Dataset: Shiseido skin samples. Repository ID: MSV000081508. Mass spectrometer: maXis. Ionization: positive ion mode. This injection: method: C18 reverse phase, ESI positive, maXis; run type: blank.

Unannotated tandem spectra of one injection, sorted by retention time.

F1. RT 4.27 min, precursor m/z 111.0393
|| mz || Abundance ||
|| 99.5308 || 999 ||
|| 98.5104 || 225 ||
|| 88.0241 || 88 ||

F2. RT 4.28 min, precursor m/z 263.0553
|| mz || Abundance ||
|| 263.0540 || 999 ||
|| 261.1028 || 201 ||
|| 248.1105 || 67 ||
|| 245.9362 || 231 ||
|| 240.0957 || 77 ||
|| 238.9606 || 191 ||
|| 234.9546 || 77 ||
|| 204.0347 || 275 ||
|| 203.0304 || 241 ||
|| 199.1142 || 221 ||
|| 118.9859 || 292 ||
|| 97.0637 || 241 ||

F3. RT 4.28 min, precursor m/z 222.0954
|| mz || Abundance ||
|| 209.2352 || 444 ||
|| 209.0172 || 317 ||
|| 207.0283 || 277 ||
|| 206.0382 || 458 ||
|| 204.1437 || 440 ||
|| 204.0898 || 352 ||
|| 189.0730 || 453 ||
|| 180.9693 || 198 ||
|| 177.0588 || 999 ||
|| 172.1144 || 607 ||
|| 162.9635 || 132 ||
|| 149.8108 || 123 ||
|| 116.0534 || 396 ||

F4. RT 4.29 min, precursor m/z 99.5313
|| mz || Abundance ||
|| 99.5303 || 999 ||
|| 88.0221 || 418 ||

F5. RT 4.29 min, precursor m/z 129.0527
|| mz || Abundance ||
|| 129.0526 || 999 ||
|| 128.1440 || 99 ||
|| 128.0823 || 106 ||

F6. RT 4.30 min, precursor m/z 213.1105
|| mz || Abundance ||
|| 213.1111 || 999 ||
|| 211.0919 || 109 ||
|| 211.0042 || 174 ||
|| 195.1186 || 86 ||
|| 188.7890 || 47 ||
|| 183.1206 || 170 ||
|| 179.0583 || 236 ||
|| 177.0903 || 49 ||
|| 145.0088 || 146 ||

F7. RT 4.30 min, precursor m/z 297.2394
|| mz || Abundance ||
|| 297.2387 || 999 ||
|| 295.2639 || 80 ||
|| 283.0309 || 55 ||
|| 280.0220 || 59 ||
|| 279.2134 || 111 ||
|| 279.1508 || 90 ||
|| 264.0301 || 66 ||
|| 243.1679 || 58 ||
|| 229.0734 || 92 ||
|| 213.0941 || 68 ||
|| 179.1049 || 37 ||
|| 151.1522 || 94 ||
|| 107.0851 || 133 ||

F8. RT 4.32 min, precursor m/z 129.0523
|| mz || Abundance ||
|| 129.0506 || 999 ||
|| 92.9421 || 78 ||

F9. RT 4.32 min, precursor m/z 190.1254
|| mz || Abundance ||
|| 190.1289 || 999 ||
|| 181.0404 || 185 ||
|| 173.1003 || 231 ||
|| 153.1280 || 149 ||
|| 152.9564 || 180 ||
|| 145.1003 || 111 ||
|| 118.9982 || 126 ||

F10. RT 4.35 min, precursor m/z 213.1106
|| mz || Abundance ||
|| 213.1071 || 999 ||
|| 141.1262 || 113 ||
|| 140.9995 || 266 ||
|| 135.0439 || 122 ||
|| 124.0442 || 194 ||

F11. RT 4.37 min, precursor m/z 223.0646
|| mz || Abundance ||
|| 223.0622 || 936 ||
|| 205.1198 || 226 ||
|| 193.1016 || 385 ||
|| 191.0065 || 142 ||
|| 177.0528 || 999 ||
|| 172.1122 || 334 ||
|| 152.9435 || 372 ||
|| 116.0662 || 477 ||

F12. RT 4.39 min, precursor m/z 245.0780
|| mz || Abundance ||
|| 245.0786 || 999 ||
|| 228.1472 || 103 ||
|| 227.2167 || 94 ||
|| 208.2139 || 153 ||
|| 205.1334 || 114 ||
|| 205.0365 || 128 ||
|| 204.1152 || 30 ||
|| 204.0279 || 119 ||
|| 203.0420 || 219 ||
|| 182.0601 || 162 ||
|| 181.0353 || 136 ||
|| 123.1139 || 140 ||
|| 99.1175 || 145 ||

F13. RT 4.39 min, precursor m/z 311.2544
|| mz || Abundance ||
|| 311.2579 || 999 ||
|| 309.0783 || 99 ||
|| 302.2003 || 128 ||
|| 291.2000 || 125 ||
|| 273.2623 || 120 ||
|| 263.1005 || 96 ||
|| 257.0421 || 246 ||
|| 217.1277 || 145 ||
|| 217.0467 || 176 ||
|| 209.0194 || 118 ||
|| 167.1821 || 121 ||
|| 113.1319 || 253 ||
|| 99.1129 || 155 ||
|| 81.0700 || 147 ||

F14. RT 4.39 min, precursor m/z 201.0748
|| mz || Abundance ||
|| 201.0728 || 999 ||
|| 197.0331 || 188 ||
|| 195.1146 || 170 ||
|| 185.1586 || 134 ||
|| 183.0091 || 220 ||
|| 176.9810 || 150 ||
|| 165.1182 || 172 ||
|| 164.1502 || 186 ||
|| 149.0081 || 177 ||

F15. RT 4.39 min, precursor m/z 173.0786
|| mz || Abundance ||
|| 173.0778 || 999 ||
|| 155.0941 || 230 ||
|| 150.0082 || 165 ||
|| 139.1126 || 142 ||
|| 131.9983 || 205 ||
|| 128.0737 || 284 ||
|| 128.0540 || 191 ||
|| 106.9584 || 107 ||

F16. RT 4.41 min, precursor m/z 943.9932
|| mz || Abundance ||
|| 943.9899 || 999 ||
|| 904.4084 || 111 ||
|| 904.1484 || 76 ||
|| 871.1117 || 71 ||
|| 865.1356 || 69 ||
|| 764.2693 || 64 ||
|| 743.3751 || 71 ||
|| 593.0226 || 78 ||
|| 577.9561 || 71 ||
|| 571.3256 || 68 ||
|| 436.9866 || 73 ||
|| 399.0355 || 66 ||
|| 297.8468 || 94 ||
|| 273.1237 || 63 ||

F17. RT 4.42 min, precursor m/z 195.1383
|| mz || Abundance ||
|| 195.1346 || 363 ||
|| 176.9792 || 999 ||
|| 163.0343 || 369 ||
|| 158.9707 || 380 ||
|| 157.9549 || 42 ||
|| 152.0963 || 225 ||
|| 135.0437 || 242 ||
|| 95.0873 || 222 ||
|| 80.9942 || 265 ||

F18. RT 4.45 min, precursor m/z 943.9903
|| mz || Abundance ||
|| 943.9875 || 999 ||
|| 933.9642 || 89 ||
|| 885.0413 || 81 ||
|| 791.2023 || 78 ||
|| 779.0165 || 90 ||
|| 766.5251 || 87 ||
|| 735.0626 || 77 ||
|| 719.0485 || 70 ||
|| 626.6074 || 77 ||
|| 517.2039 || 73 ||
|| 383.2744 || 78 ||
|| 370.1929 || 84 ||
|| 366.0214 || 72 ||
|| 259.0825 || 112 ||

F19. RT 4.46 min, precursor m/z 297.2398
|| mz || Abundance ||
|| 297.2379 || 999 ||
|| 295.1649 || 68 ||
|| 277.1393 || 117 ||
|| 276.9428 || 54 ||
|| 263.2290 || 72 ||
|| 257.2552 || 70 ||
|| 255.1767 || 75 ||
|| 237.2142 || 81 ||
|| 229.1219 || 91 ||
|| 195.1737 || 79 ||
|| 172.1148 || 93 ||
|| 145.0995 || 55 ||
|| 125.0622 || 110 ||
|| 115.0747 || 119 ||

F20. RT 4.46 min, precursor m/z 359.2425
|| mz || Abundance ||
|| 357.2352 || 709 ||
|| 357.2080 || 602 ||
|| 342.2575 || 999 ||
|| 341.2433 || 610 ||
|| 339.2307 || 740 ||
|| 336.8832 || 755 ||
|| 329.2976 || 556 ||
|| 323.2404 || 709 ||
|| 280.9297 || 854 ||
|| 273.0824 || 778 ||
|| 243.9271 || 595 ||
|| 241.1591 || 488 ||
|| 129.0561 || 595 ||
|| 109.1020 || 663 ||

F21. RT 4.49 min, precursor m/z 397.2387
|| mz || Abundance ||
|| 397.2367 || 999 ||
|| 395.2280 || 445 ||
|| 395.1764 || 67 ||
|| 391.0212 || 76 ||
|| 380.2236 || 76 ||
|| 379.2195 || 111 ||
|| 356.1915 || 76 ||
|| 351.3855 || 92 ||
|| 337.0158 || 71 ||
|| 309.2279 || 52 ||
|| 288.9977 || 61 ||
|| 287.1994 || 61 ||
|| 257.1115 || 96 ||
|| 145.1264 || 126 ||

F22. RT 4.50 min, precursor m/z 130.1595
|| mz || Abundance ||
|| 130.1602 || 999 ||
|| 130.0846 || 134 ||
|| 130.0565 || 118 ||
|| 130.0008 || 31 ||
|| 129.0538 || 284 ||

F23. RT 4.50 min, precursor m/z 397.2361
|| mz || Abundance ||
|| 397.2354 || 999 ||
|| 395.2225 || 682 ||
|| 384.0298 || 106 ||
|| 353.3435 || 80 ||
|| 323.0653 || 93 ||
|| 313.0934 || 93 ||
|| 283.1124 || 90 ||
|| 278.1338 || 80 ||
|| 269.9141 || 91 ||
|| 269.1239 || 90 ||
|| 267.1467 || 115 ||
|| 243.0841 || 132 ||
|| 153.0887 || 98 ||
|| 83.0292 || 98 ||

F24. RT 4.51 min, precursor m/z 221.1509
|| mz || Abundance ||
|| 200.1834 || 151 ||
|| 199.9835 || 594 ||
|| 191.2218 || 383 ||
|| 188.9689 || 481 ||
|| 185.1495 || 416 ||
|| 181.0080 || 405 ||
|| 178.9843 || 437 ||
|| 177.0920 || 529 ||
|| 177.0533 || 999 ||
|| 122.0803 || 567 ||

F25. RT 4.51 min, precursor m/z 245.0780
|| mz || Abundance ||
|| 245.0818 || 999 ||
|| 228.2007 || 190 ||
|| 214.2194 || 291 ||
|| 209.1785 || 68 ||
|| 203.0338 || 300 ||
|| 191.1739 || 128 ||
|| 191.1218 || 34 ||
|| 190.1253 || 193 ||
|| 189.8831 || 45 ||
|| 185.1567 || 39 ||
|| 184.0745 || 152 ||
|| 177.0960 || 180 ||
|| 159.1179 || 173 ||

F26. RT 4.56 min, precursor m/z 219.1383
|| mz || Abundance ||
|| 219.1348 || 999 ||
|| 211.0660 || 119 ||
|| 209.9597 || 110 ||
|| 200.9669 || 110 ||
|| 197.0474 || 144 ||
|| 191.1387 || 99 ||
|| 163.0767 || 230 ||
|| 158.9748 || 151 ||
|| 85.0636 || 85 ||

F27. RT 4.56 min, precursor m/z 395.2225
|| mz || Abundance ||
|| 395.2231 || 999 ||
|| 393.3135 || 52 ||
|| 393.2479 || 87 ||
|| 355.2102 || 97 ||
|| 323.2423 || 103 ||
|| 297.1931 || 87 ||
|| 291.1850 || 84 ||
|| 254.1251 || 119 ||
|| 231.0148 || 105 ||
|| 227.0485 || 80 ||
|| 224.0903 || 102 ||
|| 220.9818 || 155 ||
|| 194.9025 || 65 ||
|| 153.9590 || 128 ||

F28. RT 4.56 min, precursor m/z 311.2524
|| mz || Abundance ||
|| 309.1952 || 635 ||
|| 295.2310 || 475 ||
|| 293.1830 || 647 ||
|| 292.2000 || 586 ||
|| 291.1283 || 592 ||
|| 275.2010 || 999 ||
|| 267.1515 || 610 ||
|| 211.1263 || 500 ||
|| 183.2113 || 475 ||
|| 145.1238 || 586 ||
|| 131.0870 || 641 ||
|| 127.1621 || 629 ||
|| 85.1131 || 530 ||
|| 85.0987 || 592 ||

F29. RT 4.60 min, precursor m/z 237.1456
|| mz || Abundance ||
|| 237.1424 || 100 ||
|| 221.1390 || 380 ||
|| 219.1381 || 999 ||
|| 219.0308 || 133 ||
|| 206.1321 || 139 ||
|| 201.1301 || 168 ||
|| 179.1031 || 103 ||
|| 166.0038 || 109 ||
|| 139.9844 || 129 ||
|| 137.0556 || 195 ||
|| 109.0996 || 220 ||

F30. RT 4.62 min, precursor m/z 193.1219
|| mz || Abundance ||
|| 193.1210 || 999 ||
|| 175.0461 || 47 ||
|| 174.9722 || 157 ||
|| 169.9989 || 71 ||
|| 158.9686 || 96 ||
|| 150.0958 || 74 ||
|| 138.0647 || 74 ||
|| 134.0183 || 44 ||
|| 133.0158 || 71 ||
|| 111.0436 || 72 ||
|| 101.0594 || 80 ||
|| 99.0796 || 67 ||
